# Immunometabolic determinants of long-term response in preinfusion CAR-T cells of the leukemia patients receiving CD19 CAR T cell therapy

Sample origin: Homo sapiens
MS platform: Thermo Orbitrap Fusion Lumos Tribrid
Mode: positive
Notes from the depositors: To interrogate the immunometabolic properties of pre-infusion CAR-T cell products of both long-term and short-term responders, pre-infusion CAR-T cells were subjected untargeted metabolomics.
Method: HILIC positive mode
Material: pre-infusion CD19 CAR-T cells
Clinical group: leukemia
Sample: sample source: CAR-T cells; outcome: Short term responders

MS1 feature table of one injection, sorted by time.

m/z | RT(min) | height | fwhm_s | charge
678.507 | 4.47 | 2.1e5 | 3 | 1
196.004 | 4.47 | 1.9e5 | 28 | -
180.982 | 4.47 | 1.5e5 | 26 | -
740.522 | 4.47 | 1.2e5 | 5 | 1
423.272 | 4.47 | 1.1e5 | 12 | -
203.971 | 4.47 | 9.3e4 | 42 | -
744.552 | 4.48 | 2.6e5 | 5 | 1
170.997 | 4.48 | 9.7e4 | 20 | -
274.274 | 4.48 | 2.0e5 | 11 | -
269.107 | 4.48 | 1.4e5 | 18 | -
156.991 | 4.48 | 1.1e5 | 23 | -
142.159 | 4.49 | 6.2e5 | 14 | 1
742.537 | 4.49 | 1.7e5 | 4 | 1
403.426 | 4.50 | 7.8e5 | 2 | 1
230.248 | 4.50 | 1.4e5 | 12 | -
157.133 | 4.50 | 1.3e5 | 21 | -
100.112 | 4.50 | 1.0e5 | 13 | -
169.986 | 4.50 | 9.7e4 | 39 | -
268.104 | 4.51 | 1.2e6 | 19 | -
178.986 | 4.51 | 4.9e5 | 23 | -
200.237 | 4.51 | 3.6e5 | 10 | -
114.066 | 4.51 | 3.2e5 | 21 | -
184.206 | 4.51 | 2.2e5 | 10 | -
716.521 | 4.51 | 1.4e5 | 4 | -
211.011 | 4.51 | 1.3e5 | 47 | -
153.139 | 4.51 | 1.0e5 | 27 | -
622.480 | 4.51 | 9.9e4 | 5 | -
202.208 | 4.53 | 1.6e5 | 9 | -
224.176 | 4.55 | 1.7e5 | 16 | -
776.579 | 4.55 | 1.0e5 | 3 | -
162.009 | 4.56 | 1.1e5 | 34 | -
115.086 | 4.56 | 4.2e5 | 5 | -
690.469 | 4.56 | 1.1e5 | 3 | -
167.154 | 4.56 | 9.3e4 | 15 | -
678.470 | 4.57 | 2.4e5 | 4 | 1
131.163 | 4.58 | 7.7e5 | 2 | 1
124.087 | 4.59 | 4.4e5 | 4 | -
85.076 | 4.59 | 3.3e5 | 2 | -
676.454 | 4.59 | 1.5e5 | 3 | 1
157.170 | 4.59 | 1.4e5 | 11 | -
83.060 | 4.60 | 6.6e5 | 11 | -
664.455 | 4.60 | 1.8e5 | 5 | -
198.209 | 4.60 | 9.8e4 | 19 | -
125.107 | 4.61 | 5.1e5 | 12 | -
277.191 | 4.61 | 3.2e5 | 11 | 1
156.149 | 4.62 | 1.4e5 | 5 | -
636.423 | 4.63 | 3.9e5 | 3 | 1
131.162 | 4.64 | 8.6e5 | 4 | -
147.113 | 4.64 | 4.5e5 | 22 | -
489.315 | 4.64 | 9.4e4 | 5 | -
159.028 | 4.64 | 5.8e5 | 11 | -
115.086 | 4.64 | 5.2e5 | 5 | -
218.211 | 4.64 | 4.4e5 | 23 | -
175.001 | 4.64 | 1.9e5 | 34 | -
246.987 | 4.64 | 1.8e5 | 10 | -
622.408 | 4.65 | 1.8e5 | 5 | 1
189.123 | 4.65 | 1.3e5 | 48 | -
138.043 | 4.66 | 2.4e5 | 13 | -
620.392 | 4.66 | 9.5e4 | 3 | 1
261.003 | 4.67 | 1.4e5 | 10 | -
306.005 | 4.68 | 3.4e5 | 13 | 1
426.358 | 4.68 | 1.4e5 | 3 | -
608.392 | 4.68 | 1.1e5 | 5 | -
428.374 | 4.68 | 1.0e5 | 3 | -
706.589 | 4.69 | 1.2e5 | 5 | -
118.086 | 4.70 | 7.9e5 | 14 | -
594.377 | 4.70 | 3.3e5 | 4 | 1
178.284 | 4.70 | 2.6e5 | 3 | -
223.926 | 4.70 | 1.3e5 | 50 | -
195.099 | 4.71 | 5.0e5 | 11 | 1
115.086 | 4.71 | 4.6e5 | 5 | -
400.342 | 4.71 | 3.2e5 | 3 | 1
729.591 | 4.71 | 1.7e5 | 3 | 1
235.014 | 4.71 | 1.3e5 | 11 | -
218.023 | 4.71 | 1.0e5 | 36 | -
482.360 | 4.72 | 1.2e5 | 17 | -
701.559 | 4.73 | 8.9e5 | 3 | 1
580.361 | 4.73 | 3.8e5 | 3 | 1
689.559 | 4.73 | 2.9e5 | 3 | 1
184.073 | 4.73 | 2.7e5 | 6 | -
78.175 | 4.73 | 1.6e5 | 3 | -
612.183 | 4.73 | 1.4e5 | 160 | -
638.439 | 4.73 | 1.4e5 | 2 | -
725.556 | 4.73 | 1.2e5 | 4 | 1
675.543 | 4.74 | 7.1e5 | 4 | 1
508.376 | 4.76 | 1.2e5 | 5 | -
210.100 | 4.76 | 9.9e4 | 25 | -
115.086 | 4.77 | 4.9e5 | 3 | -
83.060 | 4.79 | 6.2e5 | 10 | 1
196.181 | 4.79 | 1.8e5 | 12 | -
179.035 | 4.79 | 1.6e5 | 25 | -
438.298 | 4.79 | 1.5e5 | 9 | -
142.134 | 4.80 | 6.2e5 | 4 | 1
75.100 | 4.81 | 5.5e5 | 3 | -
115.086 | 4.81 | 5.3e5 | 4 | -
422.196 | 4.81 | 2.9e5 | 31 | -
216.028 | 4.81 | 2.3e5 | 35 | -
480.345 | 4.81 | 1.3e5 | 4 | -
146.165 | 4.81 | 1.2e5 | 27 | -
225.922 | 4.81 | 9.6e4 | 35 | -
